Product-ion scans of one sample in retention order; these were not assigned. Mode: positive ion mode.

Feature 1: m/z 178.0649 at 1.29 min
158.006:11 158.905:100 159.955:8

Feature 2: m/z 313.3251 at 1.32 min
109.108:73 121.133:37 133.128:66 137.055:47 145.086:75 221.227:47 225.088:36 257.127:81 265.971:54 278.049:41 293.117:54 294.131:38 294.999:100 297.067:57

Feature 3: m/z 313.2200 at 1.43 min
109.109:100 123.043:85 145.083:81 189.005:90 235.240:49 237.096:41 256.039:56 257.191:71 269.030:56 292.927:48 293.154:83 293.905:90 294.971:54 296.195:53

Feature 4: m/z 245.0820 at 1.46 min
103.053:12 120.037:75 131.100:16 167.028:12 171.991:12 180.116:17 184.959:10 186.183:50 209.063:10 215.057:15 217.046:100 225.087:40 226.099:19 231.928:12

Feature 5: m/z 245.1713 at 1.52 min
120.057:100 135.897:18 136.928:10 147.042:16 172.053:8 186.222:14 187.133:17 198.147:13 203.134:9 207.021:10 215.102:11 217.046:36 226.077:37 227.042:16

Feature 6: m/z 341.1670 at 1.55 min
111.023:34 123.118:38 252.053:27 255.131:27 265.173:100 285.191:45 311.846:28 312.268:74 320.964:42 321.903:28 322.265:52 323.131:29 324.079:31 331.134:41

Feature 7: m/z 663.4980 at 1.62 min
495.087:14 495.290:22 496.182:12 541.459:4 551.295:89 552.263:36 553.327:4 607.281:100 607.617:4 608.319:30 615.694:4 643.648:5

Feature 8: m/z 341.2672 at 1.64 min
123.146:35 137.164:33 221.086:19 247.130:39 253.892:21 265.084:24 283.336:19 285.147:23 295.241:30 312.316:25 320.866:19 322.174:100 323.139:30 324.148:27

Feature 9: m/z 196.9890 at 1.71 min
119.052:6 124.021:4 139.084:10 151.145:6 156.840:6 158.991:35 167.022:6 167.895:5 169.051:26 176.812:26 177.015:100 179.081:50 179.862:6 181.053:22

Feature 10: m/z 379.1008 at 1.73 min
157.051:53 159.056:65 171.014:47 196.997:36 199.103:40 251.161:66 252.127:100 293.154:57 295.079:51 297.265:39 333.272:38 334.102:78 355.973:34 361.148:38

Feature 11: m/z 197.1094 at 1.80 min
107.053:13 125.147:24 136.115:27 150.991:11 153.057:14 161.958:8 162.960:8 167.083:10 167.889:54 176.968:36 177.130:12 177.948:56 179.077:100 179.993:21

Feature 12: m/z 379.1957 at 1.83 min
173.081:40 197.093:32 237.296:35 251.160:34 252.053:30 253.196:100 255.026:31 267.041:39 293.138:32 295.179:38 307.309:38 334.170:72 356.890:38 363.931:45

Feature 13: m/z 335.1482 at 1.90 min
151.045:52 188.010:37 210.052:44 238.001:48 246.991:45 289.944:38 299.161:39 313.331:47 315.043:70 315.274:36 316.068:62 317.093:100 318.106:55 330.087:58

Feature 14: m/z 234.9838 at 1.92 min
133.123:45 147.089:28 150.997:56 159.097:100 175.094:74 185.005:46 186.990:20 189.035:24 191.081:62 203.053:60 205.050:23 214.951:21 215.952:28 217.047:25

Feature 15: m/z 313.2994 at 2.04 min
109.137:38 131.123:43 133.068:37 145.044:78 239.177:38 252.178:53 257.242:79 277.149:33 290.773:47 294.114:48 295.051:100 295.792:32 296.020:100 311.772:43

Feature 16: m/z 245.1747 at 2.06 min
120.092:100 121.060:11 198.992:16 202.155:12 209.028:13 212.013:22 215.053:26 217.057:71 224.986:22 226.018:21 227.022:15 229.053:14 232.904:11 242.727:16

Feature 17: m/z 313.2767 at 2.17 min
103.058:73 109.049:80 133.061:43 137.130:85 161.073:49 237.194:55 255.197:59 257.240:66 269.096:69 285.023:61 293.247:48 293.847:55 294.968:100 296.068:51

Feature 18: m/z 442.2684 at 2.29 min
405.980:100 406.954:26 407.907:4 423.963:93 424.961:26 425.927:5

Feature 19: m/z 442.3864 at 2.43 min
332.227:36 351.273:20 364.970:22 377.858:18 378.178:19 379.030:21 380.838:14 405.942:44 407.043:16 408.000:13 422.877:32 423.983:100 424.970:22 425.810:15

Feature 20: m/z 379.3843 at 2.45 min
147.123:41 171.061:41 226.033:38 252.060:91 253.159:100 295.237:70 296.203:55 319.084:54 332.133:92 334.027:88 354.992:40 356.339:39 365.723:40 367.179:71

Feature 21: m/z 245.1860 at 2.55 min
102.129:8 111.147:10 120.070:57 159.875:9 185.078:7 186.232:13 187.241:9 189.093:12 200.073:15 201.994:100 203.101:13 214.965:10 217.070:54 226.966:24

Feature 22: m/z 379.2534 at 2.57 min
155.001:60 158.087:64 159.054:63 199.022:54 249.982:58 251.100:72 253.117:74 267.047:100 293.174:52 295.164:61 332.138:51 332.984:62 334.110:56 375.971:68

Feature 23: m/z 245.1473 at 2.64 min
120.072:100 149.059:11 183.022:9 186.145:47 191.022:11 200.021:21 201.009:35 201.956:49 209.040:9 215.056:17 217.111:75 225.100:18 225.996:14 227.188:23

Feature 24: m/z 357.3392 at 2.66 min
132.998:100 145.101:68 177.004:39 207.025:74 263.079:27 265.156:38 269.166:34 295.058:43 311.027:29 312.121:29 319.977:44 321.973:47 339.075:70 339.320:36

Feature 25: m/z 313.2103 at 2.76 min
109.099:36 133.136:29 137.044:100 138.127:30 145.116:44 165.109:34 176.967:35 189.130:31 207.061:33 239.076:46 267.074:37 269.061:42 285.785:33 293.052:57

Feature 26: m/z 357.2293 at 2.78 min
132.984:100 145.084:71 146.171:22 162.982:24 188.993:21 195.033:39 207.103:23 269.119:60 313.054:31 314.040:25 321.876:26 338.011:28 339.225:43 339.971:27

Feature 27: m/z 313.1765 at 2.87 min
107.093:26 123.057:26 133.086:69 137.089:100 145.138:25 163.093:58 237.130:24 257.267:52 277.119:24 283.817:27 291.843:32 293.236:73 293.951:57 295.095:72

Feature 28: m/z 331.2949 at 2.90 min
152.041:7 277.109:5 295.047:13 296.113:5 312.052:9 313.213:100 314.202:11

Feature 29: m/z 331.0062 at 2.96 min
152.034:12 201.039:4 203.058:5 237.205:5 293.109:4 295.090:6 311.155:19 311.983:7 312.215:6 313.199:100 314.041:6 314.289:5

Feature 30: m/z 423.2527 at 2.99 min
188.116:54 237.063:34 298.040:43 323.000:35 361.014:39 379.144:100 383.053:41 387.065:55 391.106:46 403.829:64 405.007:48 405.190:50 406.069:42 407.134:51

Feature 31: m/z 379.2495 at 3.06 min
159.051:49 195.042:47 209.096:55 251.186:94 253.052:53 293.230:82 295.268:58 332.083:47 334.053:100 356.243:50 360.035:48 361.176:77 361.975:55 376.268:50

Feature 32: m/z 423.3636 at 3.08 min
239.074:30 268.272:45 273.267:29 361.098:38 361.961:48 362.962:57 378.162:32 379.204:64 380.074:46 403.397:42 403.831:100 404.065:39 405.108:56 405.917:47

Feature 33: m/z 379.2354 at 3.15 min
171.131:68 185.142:36 251.084:37 252.181:55 253.074:47 297.205:40 315.069:56 319.003:39 333.119:43 334.073:61 335.103:50 353.117:42 360.090:100 361.035:60

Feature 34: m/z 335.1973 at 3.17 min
150.993:30 254.866:19 255.059:23 263.998:20 289.018:27 299.931:20 303.112:22 310.147:25 315.070:30 315.747:26 316.081:31 316.918:60 317.138:100 333.381:29

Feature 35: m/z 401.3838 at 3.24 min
133.048:100 145.048:40 163.080:24 177.043:18 189.021:22 195.092:40 207.095:47 239.044:24 251.088:34 295.170:25 313.118:75 357.178:49 381.955:34 383.050:26

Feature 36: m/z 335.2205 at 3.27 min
219.965:58 227.932:39 235.132:45 250.933:48 278.951:41 288.091:42 290.061:41 313.811:52 315.061:100 315.319:55 316.015:87 317.136:60 317.837:41 320.997:62

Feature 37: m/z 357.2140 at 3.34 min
133.095:88 134.063:15 145.070:100 163.077:20 177.074:35 189.046:27 195.050:32 202.099:12 207.022:44 251.061:39 269.133:48 295.078:19 313.148:40 339.071:21

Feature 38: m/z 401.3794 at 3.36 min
133.096:100 145.046:59 163.107:12 177.039:35 189.011:35 195.028:22 207.053:21 239.054:14 251.098:40 295.138:31 313.203:41 339.106:20 357.157:51 383.094:21

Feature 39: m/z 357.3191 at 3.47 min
133.076:100 145.025:63 151.077:16 163.110:24 171.032:10 177.079:30 189.045:31 195.109:29 207.043:36 251.129:40 269.099:32 295.093:15 313.092:36 339.108:11

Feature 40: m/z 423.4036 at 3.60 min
193.897:21 261.084:26 303.928:19 331.022:44 331.866:19 335.147:29 350.115:18 359.085:31 379.135:100 395.928:20 404.214:78 405.105:40 406.161:22 407.104:27

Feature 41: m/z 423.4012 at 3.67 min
150.115:16 214.957:16 265.209:12 268.049:15 271.960:19 361.110:14 379.125:100 385.966:17 387.146:18 404.138:42 404.975:18 406.053:16 406.714:12 407.044:13

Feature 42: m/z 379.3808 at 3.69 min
157.078:65 198.897:30 235.113:54 253.078:60 315.066:39 318.113:52 335.041:40 346.082:53 347.116:57 348.068:82 360.082:93 361.008:45 362.066:100 370.959:37

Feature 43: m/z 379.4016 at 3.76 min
122.991:34 194.991:43 211.198:33 239.084:54 249.748:42 253.772:37 283.959:30 295.022:46 296.987:39 309.183:29 337.050:38 360.173:100 360.932:53 362.120:61

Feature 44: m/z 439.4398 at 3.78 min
263.096:14 289.048:14 306.958:21 351.141:54 368.866:21 379.130:31 392.109:15 395.100:100 396.090:22 419.150:22 420.095:33 421.085:43 422.066:17 423.230:36

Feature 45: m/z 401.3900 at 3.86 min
133.072:100 145.024:59 177.072:41 189.089:40 195.088:39 207.105:32 215.033:27 239.103:16 251.125:76 295.132:52 313.105:48 339.106:19 357.138:76 383.138:35

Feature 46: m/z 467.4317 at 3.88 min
214.994:11 317.211:34 321.014:11 335.078:17 337.803:17 379.159:17 405.170:11 421.412:11 423.160:100 424.168:34 437.334:22 447.191:53 448.156:72 449.191:33

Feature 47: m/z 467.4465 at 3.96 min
243.014:7 257.147:8 261.112:11 300.022:8 333.271:9 379.260:28 381.241:9 394.012:13 405.291:13 423.239:100 424.374:12 431.085:18 448.249:23 449.144:15

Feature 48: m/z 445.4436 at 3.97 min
133.068:100 145.059:52 177.065:63 188.967:31 195.058:30 207.045:28 215.091:41 239.071:35 251.073:49 295.134:54 339.157:39 357.165:75 383.192:18 401.120:62

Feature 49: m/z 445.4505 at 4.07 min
133.072:100 145.093:35 177.048:73 189.021:38 207.063:21 215.096:37 221.046:25 239.103:32 251.098:46 295.103:54 339.159:33 357.185:58 401.138:65 427.230:21

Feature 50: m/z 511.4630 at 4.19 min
217.084:8 317.116:17 335.116:10 361.200:12 379.178:16 405.101:14 423.148:9 449.053:9 467.154:100 467.502:15 468.210:8 475.167:9 492.241:7 493.204:18

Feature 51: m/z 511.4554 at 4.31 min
199.116:18 218.147:23 242.240:26 317.101:26 361.095:34 399.469:23 405.211:43 422.397:36 424.929:20 467.013:100 467.279:35 468.158:67 472.303:50 494.147:22

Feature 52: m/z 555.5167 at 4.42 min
273.081:26 288.944:37 302.147:24 361.103:38 361.355:37 423.223:33 449.175:21 461.961:30 467.264:38 493.263:52 493.959:27 511.207:100 511.408:21 537.136:21

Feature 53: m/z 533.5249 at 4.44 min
176.996:95 189.018:79 215.087:43 221.104:57 239.113:92 251.070:41 283.133:57 295.142:73 327.126:59 339.104:83 383.194:50 445.248:100 489.259:89 515.247:37

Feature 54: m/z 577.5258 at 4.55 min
176.943:29 189.047:22 215.067:38 239.094:46 265.040:21 283.180:95 339.112:31 383.222:22 401.175:23 427.143:30 489.237:43 491.054:44 533.253:100 559.154:21

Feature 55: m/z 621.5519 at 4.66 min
177.116:68 189.047:23 214.983:38 220.845:31 239.085:28 251.074:27 303.184:28 313.053:24 383.222:32 445.223:28 533.237:46 559.296:33 577.246:100 579.230:23

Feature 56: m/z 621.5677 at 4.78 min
174.932:41 177.085:40 215.086:33 221.105:55 239.095:31 283.022:42 295.082:35 327.157:28 339.119:25 371.236:30 383.235:25 427.148:35 533.309:63 577.329:100

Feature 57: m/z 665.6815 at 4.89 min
215.063:39 221.082:93 239.081:48 295.083:32 332.210:33 339.110:46 471.207:62 489.208:32 515.209:50 533.283:53 551.344:32 559.148:46 577.234:85 621.250:100

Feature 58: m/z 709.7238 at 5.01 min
239.090:32 251.085:31 259.052:43 283.157:41 309.126:41 327.203:71 383.100:49 415.167:33 559.296:36 603.285:31 621.254:81 665.283:100 691.296:41 692.152:59

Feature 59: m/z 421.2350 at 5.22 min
133.086:5 214.055:9 228.823:5 303.092:6 327.122:6 371.179:6 383.188:18 385.172:8 401.154:70 402.166:29 403.164:100 404.199:22 405.148:13 411.177:7

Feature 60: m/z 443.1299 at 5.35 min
177.036:15 192.126:12 214.060:17 283.120:18 371.264:14 405.184:31 406.153:21 407.172:21 423.152:43 424.146:39 425.142:19 426.136:14 432.686:100 433.225:15

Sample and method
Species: Fungi
Mass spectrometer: amaZon X
Preparation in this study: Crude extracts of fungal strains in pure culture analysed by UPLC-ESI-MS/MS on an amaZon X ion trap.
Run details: material: crude extract of pure fungal culture; setting: root endosphere isolate; method: UPLC-ESI-MS/MS, amaZon X
Dataset: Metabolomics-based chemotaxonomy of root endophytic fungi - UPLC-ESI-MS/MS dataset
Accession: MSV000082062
